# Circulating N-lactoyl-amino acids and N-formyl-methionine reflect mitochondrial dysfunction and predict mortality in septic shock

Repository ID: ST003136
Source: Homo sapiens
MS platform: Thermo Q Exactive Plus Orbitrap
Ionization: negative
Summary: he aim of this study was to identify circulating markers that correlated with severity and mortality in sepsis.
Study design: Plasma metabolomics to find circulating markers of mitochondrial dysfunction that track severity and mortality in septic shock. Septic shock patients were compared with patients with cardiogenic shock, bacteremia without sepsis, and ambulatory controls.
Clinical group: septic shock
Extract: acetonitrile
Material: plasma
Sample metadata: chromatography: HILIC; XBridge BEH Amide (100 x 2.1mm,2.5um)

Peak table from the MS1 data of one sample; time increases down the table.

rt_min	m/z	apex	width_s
4.63	410.060	5.3e5	5
4.63	212.002	4.6e5	6
4.63	180.059	3.6e5	5
4.63	319.020	3.4e5	6
4.63	215.104	3.4e5	11
4.63	316.051	3.4e5	7
4.63	368.049	3.1e5	8
4.63	195.034	2.6e5	8
4.63	158.029	2.4e5	5
4.63	124.023	2.3e5	7
4.63	393.045	2.3e5	6
4.63	566.077	2.2e5	5
4.63	789.064	2.2e5	6
4.63	380.131	2.0e5	5
4.63	168.012	1.8e5	7
4.63	223.097	1.8e5	5
4.63	430.005	1.6e5	9
4.63	282.996	1.5e5	6
4.63	483.151	1.4e5	11
4.63	163.008	1.4e5	6
4.63	123.997	1.3e5	7
4.63	110.007	1.2e5	7
4.63	208.006	1.2e5	7
4.63	874.154	1.1e5	5
4.63	153.997	1.1e5	6
4.63	440.034	1.0e5	6
4.63	745.074	8.5e4	5
4.65	175.061	1.7e6	13
4.65	359.056	9.3e5	7
4.65	176.093	6.7e5	6
4.65	365.018	5.1e5	18
4.65	179.024	4.8e5	7
4.65	250.075	3.9e5	14
4.65	326.125	2.8e5	6
4.65	360.076	2.1e5	6
4.65	197.082	1.1e5	6
4.65	332.145	9.7e4	6
4.65	811.047	9.2e4	6
4.65	178.051	7.9e4	26
4.67	543.281	3.7e5	7
4.67	416.011	3.4e5	9
4.67	202.109	2.6e5	6
4.67	331.071	2.5e5	8
4.67	210.077	2.4e5	7
4.67	434.021	2.4e5	9
4.67	324.093	2.0e5	20
4.67	283.030	1.6e5	12
4.67	94.981	1.6e5	50
4.67	354.119	1.3e5	6
4.67	328.107	9.9e4	8
4.69	201.113	6.7e5	6
4.69	389.121	2.5e5	5
4.69	291.109	1.8e5	7
4.71	245.033	9.3e5	5
4.71	354.094	4.4e5	5
4.71	247.031	3.1e5	5
4.71	225.088	2.8e5	8
4.71	361.071	2.0e5	5
4.71	354.104	1.7e5	7
4.71	165.067	1.5e5	6
4.71	361.081	1.4e5	7
4.71	225.077	1.2e5	7
4.71	387.104	1.1e5	5
4.71	430.147	9.0e4	5
4.73	142.087	8.2e5	6
4.73	381.105	4.6e5	6
4.73	245.043	4.2e5	9
4.73	272.052	2.7e5	6
4.73	199.098	2.4e5	8
4.73	367.089	2.3e5	6
4.73	211.072	2.2e5	8
4.73	204.014	1.8e5	7
4.73	247.040	1.4e5	8
4.73	140.072	1.3e5	9
4.73	283.078	9.2e4	5
4.73	269.060	8.9e4	7
4.75	101.061	1.2e6	51
4.75	189.077	1.0e6	6
4.75	287.041	8.0e5	7
4.75	577.068	2.4e5	7
4.75	392.096	1.9e5	5
4.75	199.072	1.7e5	6
4.75	226.058	1.7e5	7
4.75	539.250	1.6e5	7
4.75	403.122	1.6e5	6
4.75	381.116	1.3e5	6
4.75	211.025	1.3e5	7
4.75	182.113	1.1e5	9
4.75	490.072	8.3e4	5
4.75	193.023	7.9e4	12
4.77	100.041	1.0e6	7
4.77	198.023	9.0e5	7
4.77	127.051	6.8e5	7
4.77	162.023	5.9e5	6
4.77	211.001	5.8e5	6
4.77	397.116	4.4e5	7
4.77	275.071	4.1e5	6
4.77	343.089	3.8e5	5
4.77	214.102	3.7e5	5
4.77	262.070	3.6e5	6
4.77	339.056	2.9e5	12
4.77	223.082	2.6e5	13
4.77	389.066	2.6e5	8
4.77	376.062	2.4e5	6
4.77	561.120	2.2e5	6
4.77	468.171	2.0e5	5
4.77	270.966	1.8e5	6
4.77	337.089	1.7e5	13
4.77	383.122	1.5e5	5
4.77	365.109	1.1e5	12
4.77	93.035	1.0e5	5
4.77	396.119	9.8e4	7
4.77	239.991	9.7e4	7
4.77	172.039	9.1e4	5
4.77	378.081	8.2e4	5
4.79	183.029	1.6e6	7
4.79	387.053	9.5e5	7
4.79	360.130	6.6e5	6
4.79	366.109	5.6e5	6
4.79	365.071	5.0e5	7
4.79	357.083	4.1e5	6
4.79	280.083	4.0e5	6
4.79	385.088	3.2e5	6
4.79	351.103	3.2e5	6
4.79	112.015	2.9e5	7
4.79	410.148	2.5e5	5
4.79	122.000	2.5e5	8
4.79	111.031	2.4e5	7
4.79	510.105	2.4e5	6
4.79	281.045	2.2e5	7
4.79	287.077	2.1e5	7
4.79	163.040	2.0e5	7
4.79	427.161	1.8e5	6
4.79	529.094	1.7e5	6
4.79	261.055	1.5e5	5
4.79	403.027	1.3e5	5
4.79	140.023	1.3e5	7
4.79	544.148	1.3e5	5
4.79	332.080	1.0e5	9
4.79	346.054	8.5e4	7
4.79	208.062	8.4e4	6
4.81	173.082	6.9e5	6
4.81	256.119	6.2e5	6
4.81	244.094	5.1e5	6
4.81	82.954	4.3e5	20
4.81	154.062	3.5e5	6
4.81	541.266	3.0e5	6
4.81	264.035	2.5e5	9
4.81	299.071	2.2e5	5
4.81	439.136	1.8e5	5
4.81	342.083	1.6e5	4
4.81	393.104	1.5e5	5
4.81	166.003	1.5e5	7
4.81	84.951	1.5e5	20
4.81	326.107	1.4e5	6
4.81	389.182	1.4e5	10
4.81	393.083	1.3e5	6
4.81	277.074	1.2e5	13
4.81	242.052	1.2e5	6
4.81	133.014	1.1e5	23
4.81	136.040	1.1e5	13
4.81	512.122	8.6e4	5
4.81	242.013	8.6e4	5
4.81	366.083	8.2e4	7
4.83	293.069	8.9e5	6
4.83	191.020	7.8e5	20
4.83	338.088	6.0e5	6
4.83	514.137	5.9e5	6
4.83	236.060	5.7e5	5
4.83	187.036	5.5e5	6
4.83	451.088	4.6e5	6
4.83	329.088	3.9e5	7
4.83	188.093	2.3e5	8
4.83	292.072	2.2e5	6
4.83	365.089	2.1e5	8
4.83	498.137	1.4e5	5
4.83	196.061	1.3e5	6
4.83	159.066	1.0e5	10
4.83	258.029	9.8e4	5
4.83	198.992	9.2e4	13
4.84	189.088	1.4e6	6
4.84	509.127	1.2e6	6
4.84	675.166	7.3e5	5
4.84	506.152	6.7e5	5
4.84	71.014	6.6e5	8
4.84	150.055	6.5e5	6
4.84	197.082	5.8e5	5
4.84	531.109	5.2e5	6
4.84	348.070	4.0e5	6
4.84	471.126	3.4e5	5
4.84	152.996	3.2e5	5
4.84	268.119	2.7e5	5
4.84	178.037	2.6e5	5
4.84	483.148	2.2e5	6
4.84	651.168	2.0e5	5
4.84	654.161	1.7e5	5
4.84	200.969	1.5e5	6
4.84	683.194	1.5e5	5
4.84	278.067	1.2e5	10
4.84	195.087	1.2e5	6
